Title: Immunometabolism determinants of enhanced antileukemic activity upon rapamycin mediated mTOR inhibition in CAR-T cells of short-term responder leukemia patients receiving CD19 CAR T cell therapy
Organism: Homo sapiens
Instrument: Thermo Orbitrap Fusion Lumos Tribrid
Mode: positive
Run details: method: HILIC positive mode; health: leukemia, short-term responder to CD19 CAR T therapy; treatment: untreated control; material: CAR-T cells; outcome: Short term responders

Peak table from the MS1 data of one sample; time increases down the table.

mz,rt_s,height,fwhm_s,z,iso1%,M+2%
89.0709,902,3.3e5,3,-,-,-
95.0604,902,2.8e5,3,-,-,-
96.0682,902,2.0e5,16,-,-,-
113.0709,903,4.0e5,4,-,-,-
99.0915,903,3.2e5,3,-,-,-
86.0964,903,1.7e5,4,-,-,-
117.0658,904,3.2e5,5,-,-,-
109.0760,904,3.1e5,5,-,-,-
75.0552,904,2.9e5,3,-,-,-
88.0950,904,2.2e5,4,-,-,-
197.1033,904,1.1e6,9,-,-,-
99.0790,904,6.5e5,5,-,-,-
72.0682,904,6.3e5,4,-,-,-
119.0815,904,6.0e5,5,-,-,-
127.0865,904,5.1e5,3,-,-,-
114.1025,904,4.3e5,4,-,-,-
99.0682,904,4.1e5,6,-,-,-
86.0600,904,3.9e5,5,-,-,-
124.0815,904,3.3e5,3,-,-,-
115.0865,904,3.2e5,4,-,-,-
97.0635,904,2.2e5,12,-,-,-
125.0708,904,2.0e5,6,-,-,-
84.0556,904,2.0e5,6,-,-,-
121.0635,904,1.7e5,10,-,-,-
112.0869,906,1.0e6,3,-,-,-
113.1073,906,7.1e5,6,-,-,-
99.0916,906,5.4e5,3,-,-,-
239.1140,906,3.7e5,10,1,13,-
129.1022,906,7.5e5,7,-,-,-
179.0928,907,1.3e6,16,1,10,-
72.0807,907,1.2e6,6,-,-,-
119.0815,907,9.7e5,3,1,5,-
102.0549,907,9.2e5,7,-,-,-
113.0709,907,8.5e5,5,-,-,-
72.0682,907,8.0e5,4,-,-,-
110.0713,907,4.5e5,6,-,-,-
114.0662,907,4.2e5,15,-,-,-
80.1310,907,3.9e5,6,-,-,-
202.1086,907,2.8e5,17,-,-,-
127.1228,907,1.6e5,10,-,-,-
97.0760,907,1.1e6,3,-,-,-
130.1338,907,1.1e6,6,-,-,-
130.0974,907,9.1e5,6,1,5,-
101.1073,907,6.5e5,7,-,-,-
74.0600,907,6.3e5,7,1,4,-
109.0760,907,5.6e5,3,-,-,-
87.0553,907,5.1e5,2,-,-,-
117.0658,907,4.8e5,4,-,-,-
150.1025,907,3.3e5,3,-,-,-
86.0964,907,2.9e5,5,-,-,-
147.1128,907,1.6e5,16,-,-,-
76.0757,907,1.5e5,16,-,-,-
161.0921,907,1.1e5,11,-,-,-
99.0790,908,1.1e6,6,1,4,-
124.0908,908,9.5e5,6,-,-,-
124.0814,908,8.3e5,6,-,-,-
98.0475,908,5.1e5,6,-,-,-
126.0934,908,2.6e5,3,-,-,-
72.0807,909,1.1e6,4,-,-,-
124.0917,909,7.6e5,10,-,-,-
110.0712,909,5.6e5,2,-,-,-
115.0866,909,5.5e5,10,-,-,-
88.0950,909,3.7e5,6,-,-,-
84.0807,909,2.5e5,5,-,-,-
111.0665,909,2.4e5,13,-,-,-
111.0553,909,1.9e5,9,-,-,-
99.0916,910,8.3e5,6,-,-,-
74.0600,910,6.5e5,2,-,-,-
70.0651,910,2.6e5,8,-,-,-
101.0665,910,1.3e5,12,-,-,-
87.0942,910,1.1e5,3,-,-,-
86.0600,910,6.0e5,6,-,-,-
97.0760,911,1.2e6,3,-,-,-
109.0760,911,5.8e5,5,-,-,-
125.0838,911,1.3e6,7,1,8,-
113.1073,911,1.1e6,10,-,-,-
113.0709,911,1.1e6,6,-,-,-
129.1022,911,8.6e5,9,1,7,-
112.0505,911,4.3e5,18,-,-,-
84.0807,911,3.9e5,2,-,-,-
125.0707,911,3.1e5,9,-,-,-
176.1182,911,1.6e5,10,-,-,-
116.0706,911,1.5e5,21,-,-,-
105.1022,911,1.4e5,11,-,-,-
130.0974,912,1.1e6,8,-,-,-
89.0709,912,8.6e5,11,-,-,-
72.0682,912,8.6e5,8,-,-,-
127.0864,912,7.1e5,10,-,-,-
110.0712,912,7.1e5,2,-,-,-
101.1073,912,6.2e5,6,-,-,-
104.0706,912,4.0e5,16,-,-,-
98.9753,912,2.9e5,6,-,-,-
70.0651,912,2.8e5,4,-,-,-
178.1339,912,1.5e5,3,-,-,-
115.0753,912,1.1e5,6,-,-,-
139.0740,913,6.4e5,11,-,-,-
136.0869,913,5.3e5,7,-,-,-
82.0525,913,4.5e5,5,-,-,-
84.0556,913,4.2e5,7,-,-,-
81.0698,913,3.9e5,12,-,-,-
150.1026,914,4.2e5,7,-,-,-
152.0818,914,2.0e5,8,-,-,-
107.0603,914,1.3e5,5,-,-,-
114.1025,915,1.2e6,10,-,-,-
99.0916,915,6.9e5,4,-,-,-
87.0553,915,5.6e5,5,-,-,-
91.0542,915,3.1e5,12,-,-,-
356.0703,915,1.9e5,12,-,-,-
357.0670,915,1.3e5,11,-,-,-
373.0985,916,3.9e5,11,-,-,-
95.0855,916,2.3e5,16,-,-,-
354.3366,916,2.2e5,8,-,-,-
297.0827,916,1.6e5,6,-,-,-
97.0648,916,1.4e5,10,-,-,-
336.3261,916,1.3e5,9,-,-,-
120.0933,916,1.2e5,13,-,-,-
123.1171,916,1.1e5,16,-,-,-
88.0756,917,6.8e5,2,1,10,-
124.0923,918,1.1e6,2,1,16,21
115.0865,918,1.1e6,2,-,-,-
139.0741,918,8.0e5,3,-,-,-
84.0808,918,8.0e5,3,-,-,-
82.0525,918,7.5e5,3,-,-,-
355.0700,918,6.9e5,12,-,-,-
150.1025,918,6.8e5,4,1,14,26
138.0662,918,5.5e5,4,-,-,-
70.0651,918,5.2e5,2,-,-,-
124.0813,918,4.5e5,3,-,-,-
106.0777,918,3.2e5,3,-,-,-
161.0821,918,3.0e5,3,-,-,-
137.0948,918,2.6e5,3,-,-,-
152.0817,918,2.2e5,5,-,-,-
120.0557,918,2.1e5,3,-,-,-
107.0601,918,2.0e5,2,-,-,-
137.1325,918,1.7e5,3,-,-,-
139.1117,918,1.5e5,9,-,-,-
223.0638,918,1.5e5,10,-,-,-
169.0720,918,1.1e5,6,-,-,-
93.0699,918,1.1e5,16,-,-,-
129.1022,919,1.3e6,4,1,6,-
142.0975,919,1.3e6,5,1,8,-
74.0600,919,1.3e6,5,-,-,-
88.0756,919,1.2e6,2,1,5,-
127.0866,919,1.2e6,3,1,5,5
140.1182,919,9.8e5,4,-,-,-
163.0978,919,9.4e5,4,1,11,-
169.1447,919,8.7e5,5,1,8,-
144.1131,919,7.9e5,5,-,-,-
84.0556,919,7.9e5,5,-,-,-
95.0604,919,7.7e5,5,-,-,-
154.0975,919,7.6e5,5,-,-,-
169.1083,919,7.3e5,5,1,10,-
137.0822,919,7.2e5,5,-,-,-
192.1244,919,6.4e5,5,1,9,13
171.1240,919,6.2e5,3,-,-,-
117.1022,919,5.8e5,5,-,-,-
156.0767,919,5.4e5,3,-,-,-
156.1131,919,5.4e5,5,-,-,-
125.1072,919,5.4e5,5,-,-,-
117.0658,919,5.2e5,12,-,-,-
171.1604,919,5.1e5,3,-,-,-
139.0978,919,5.1e5,5,-,-,-
149.0822,919,4.9e5,5,-,-,-
100.0869,919,4.9e5,5,-,-,-
82.0651,919,4.8e5,5,-,-,-
115.1229,919,4.7e5,4,-,-,-
125.0708,919,4.7e5,5,-,-,-
76.0393,919,4.4e5,3,-,-,-
142.1339,919,4.4e5,5,-,-,-
181.1084,919,4.4e5,4,-,-,-
86.0964,919,4.3e5,5,-,-,-
183.1241,919,4.3e5,5,-,-,-
173.1396,919,4.1e5,3,-,-,-
168.1131,919,4.1e5,4,-,-,-
127.1229,919,4.1e5,4,-,-,-
115.0502,919,4.0e5,18,-,-,-
80.0495,919,4.0e5,4,-,-,-
96.0556,919,3.8e5,4,-,-,-
124.0507,919,3.6e5,3,-,-,-
102.0913,919,3.3e5,17,-,-,-
89.1073,919,3.2e5,4,-,-,-
206.1400,919,3.2e5,4,-,-,-
165.0770,919,3.1e5,3,-,-,-
131.0815,919,3.1e5,4,-,-,-
100.0756,919,2.9e5,20,-,-,-
170.1288,919,2.9e5,3,-,-,-
156.1495,919,2.9e5,4,-,-,-
116.1182,919,2.8e5,3,-,-,-
94.0651,919,2.8e5,5,-,-,-
108.0556,919,2.8e5,5,-,-,-
73.0760,919,2.7e5,4,-,-,-
164.1182,919,2.7e5,4,-,-,-
131.1178,919,2.4e5,23,-,-,-
146.1288,919,2.4e5,5,-,-,-
139.1230,919,2.4e5,5,-,-,-
141.1022,919,2.3e5,3,-,-,-
193.1448,919,2.3e5,4,-,-,-
72.0444,919,2.3e5,5,-,-,-
109.1012,919,2.3e5,13,-,-,-
129.0658,919,2.2e5,5,-,-,-
